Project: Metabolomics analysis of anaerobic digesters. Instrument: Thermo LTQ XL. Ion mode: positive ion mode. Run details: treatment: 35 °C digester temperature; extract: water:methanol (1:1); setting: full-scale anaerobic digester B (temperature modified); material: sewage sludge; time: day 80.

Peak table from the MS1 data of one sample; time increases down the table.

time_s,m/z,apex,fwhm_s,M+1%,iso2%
897,398.989,1.1e4,5,-,-
897,262.042,9.8e3,12,-,-
897,72.879,8.9e3,25,-,-
897,167.110,8.8e3,12,-,-
898,435.250,2.9e4,31,-,-
898,299.987,8.2e3,6,-,-
898,237.969,8.0e3,5,-,-
899,164.106,5.6e4,9,-,-
899,124.094,1.8e4,14,-,-
899,223.010,1.4e4,45,-,-
899,193.143,9.7e3,17,-,-
900,77.071,2.5e4,13,-,-
900,414.322,1.9e4,9,-,-
900,411.320,1.1e4,7,-,-
900,256.954,8.9e3,11,-,-
900,114.091,1.3e4,8,-,-
900,415.956,1.2e4,14,-,-
901,104.992,4.5e4,25,-,-
901,256.939,1.4e4,27,-,-
901,141.997,8.1e3,7,-,-
901,286.482,7.7e3,8,-,-
902,200.013,1.9e4,27,-,-
902,302.305,8.3e3,7,-,-
903,177.006,1.7e4,11,-,-
903,256.945,1.7e4,12,-,-
903,146.094,1.6e4,13,-,-
903,162.989,8.9e3,14,-,-
904,101.070,6.9e4,24,-,-
904,81.987,5.0e4,30,-,-
904,200.042,1.9e4,11,-,-
904,112.895,1.9e4,21,-,-
904,200.009,1.2e4,10,-,-
904,546.398,1.1e4,4,-,-
904,59.073,1.0e4,28,-,-
904,309.098,9.9e3,6,-,-
904,163.132,7.8e3,4,-,-
905,286.108,1.4e4,17,-,-
905,201.019,9.7e3,15,-,-
906,436.253,9.0e3,6,-,-
907,158.981,1.5e4,53,-,-
907,512.929,1.4e4,17,-,-
907,181.980,1.2e4,31,-,-
907,146.099,1.1e4,17,-,-
907,194.494,9.1e3,49,-,-
908,104.107,1.4e4,20,-,-
908,131.117,9.6e3,26,-,-
908,301.008,8.8e3,21,-,-
908,200.018,4.9e4,21,-,-
908,98.975,4.9e4,5,-,-
908,104.992,4.3e4,47,-,-
908,391.225,1.1e4,7,-,-
908,199.982,9.2e3,10,-,-
909,200.028,3.5e4,4,-,-
909,567.328,1.8e4,12,-,-
909,256.951,1.8e4,7,-,-
909,213.934,1.6e4,41,-,-
909,114.091,1.5e4,4,-,-
909,222.026,1.4e4,18,-,-
909,326.067,1.3e4,35,-,-
910,118.086,2.5e4,10,-,-
910,524.305,9.9e3,15,-,-
911,105.042,2.7e4,59,-,-
911,117.113,1.9e4,6,-,-
911,325.072,1.6e4,9,-,-
911,202.055,1.6e4,13,-,-
911,102.033,1.3e4,12,-,-
911,200.063,1.1e4,14,-,-
911,420.279,1.1e4,19,-,-
912,141.004,2.8e4,7,-,-
913,268.097,2.6e4,4,-,-
913,411.321,1.0e4,10,-,-
913,200.036,7.9e3,14,-,-
914,165.109,2.0e5,20,-,-
914,164.140,1.4e4,27,-,-
914,157.998,1.0e4,36,-,-
914,217.104,9.7e3,9,-,-
915,259.059,1.3e4,57,-,-
915,268.102,1.3e4,28,-,-
915,355.944,1.0e4,24,-,-
915,158.001,9.8e3,9,-,-
915,196.952,4.1e5,28,-,-
915,104.107,1.9e4,12,-,-
916,158.986,2.5e4,16,-,-
916,200.041,1.7e4,21,-,-
916,150.094,1.5e4,39,-,-
916,262.042,1.2e4,8,-,-
916,309.097,1.2e4,9,-,-
916,165.013,8.5e3,12,-,-
916,218.943,7.8e3,12,-,-
917,287.116,5.6e4,6,-,-
917,158.985,3.5e4,24,-,-
917,256.947,1.4e4,11,-,-
917,146.099,1.1e4,21,-,-
919,286.118,1.8e4,14,-,-
920,104.992,3.0e4,5,-,-
921,131.162,1.2e4,23,-,-
921,243.287,1.0e4,7,-,-
922,120.966,1.1e5,24,-,-
922,200.031,1.8e4,12,-,-
923,178.125,2.7e4,7,-,-
923,138.938,2.3e4,34,-,-
923,256.952,1.7e4,6,-,-
923,274.274,8.7e3,7,-,-
923,287.116,6.6e4,5,-,-
923,164.102,2.2e4,17,-,-
923,199.001,1.8e4,16,-,-
923,436.944,1.8e4,21,-,-
923,105.042,1.7e4,5,-,-
923,139.992,1.4e4,36,-,-
923,83.060,9.6e3,7,-,-
923,309.099,9.0e3,6,-,-
924,124.095,1.4e4,11,-,-
924,139.986,1.0e4,17,-,-
925,90.525,2.0e4,7,-,-
925,162.989,1.0e4,6,-,-
927,411.321,7.7e3,5,-,-
928,158.012,2.8e5,39,-,-
928,287.116,6.8e4,14,-,-
928,255.989,2.5e4,86,-,-
928,164.118,2.2e4,12,-,-
928,166.112,1.9e4,18,-,-
928,307.488,1.3e4,39,-,-
928,572.941,1.1e4,14,-,-
929,325.072,1.7e4,21,-,-
929,202.055,1.1e4,23,-,-
929,165.115,8.8e3,11,-,-
929,302.305,8.4e3,10,-,-
929,165.013,7.9e3,11,-,-
930,193.143,1.2e4,43,-,-
931,104.107,1.6e4,12,-,-
931,286.118,1.4e4,6,-,-
931,150.094,1.2e4,13,-,-
931,143.994,1.2e4,16,-,-
931,268.103,1.2e4,4,-,-
931,330.897,1.1e4,60,-,-
931,163.132,1.1e4,28,-,-
931,59.047,1.0e4,10,-,-
931,219.021,9.7e3,5,-,-
931,122.964,8.7e3,8,-,-
931,109.076,8.0e3,9,-,-
931,158.996,4.2e5,6,-,-
931,165.109,1.9e5,25,-,-
931,164.107,8.3e4,10,-,-
931,242.284,6.1e4,328,-,-
931,200.018,4.7e4,10,-,-
931,294.929,4.0e4,94,-,-
931,59.061,3.0e4,7,-,-
931,200.032,1.7e4,8,-,-
931,79.990,1.6e4,4,-,-
931,286.107,1.2e4,10,-,-
931,218.943,9.2e3,11,-,-
932,98.975,2.6e4,7,-,-
932,197.960,1.3e4,13,-,-
932,199.180,1.2e4,9,-,-
932,83.060,7.9e3,8,-,-
933,153.089,2.0e4,19,-,-
933,200.007,9.3e3,17,-,-
935,77.071,2.2e4,9,-,-
935,164.120,1.4e4,14,-,-
935,524.305,1.2e4,17,-,-
935,391.224,1.2e4,10,-,-
935,165.115,1.1e4,5,-,-
935,107.031,1.0e4,8,-,-
936,274.274,1.1e4,9,-,-
936,239.105,1.0e4,16,-,-
936,464.305,9.9e3,9,-,-
938,139.992,1.4e4,19,-,-
939,256.946,1.8e4,42,-,-
940,411.321,1.1e4,22,-,-
940,151.096,1.1e4,6,-,-
941,325.068,1.2e4,13,-,-
941,546.397,1.1e4,8,-,-
942,196.952,3.5e5,60,-,-
942,268.102,1.2e4,9,-,-
943,200.020,5.7e4,7,-,-
943,183.047,2.1e4,15,-,-
943,286.108,1.3e4,28,-,-
943,420.279,1.3e4,15,-,-
943,168.122,1.1e4,36,-,-
943,181.978,1.0e4,12,-,-
944,77.071,2.1e4,18,-,-
944,356.472,1.2e4,17,-,-
945,259.060,9.7e3,12,-,-
945,69.044,8.9e3,15,-,-
946,223.010,1.2e4,28,-,-
947,287.116,6.3e4,20,-,-
947,200.027,2.5e4,5,-,-
947,150.094,1.2e4,12,-,-
947,159.015,1.2e4,22,-,-
947,90.525,1.1e4,20,-,-
947,164.118,1.1e4,15,-,-
947,197.960,9.8e3,9,-,-
947,105.042,2.3e4,18,-,-
947,256.951,1.9e4,14,-,-
947,218.943,1.4e4,5,-,-
947,66.148,1.2e4,211,-,-
947,201.020,1.1e4,18,-,-
947,114.892,9.5e3,12,-,-
948,98.000,1.4e4,22,-,-
948,232.928,1.3e4,8,-,-
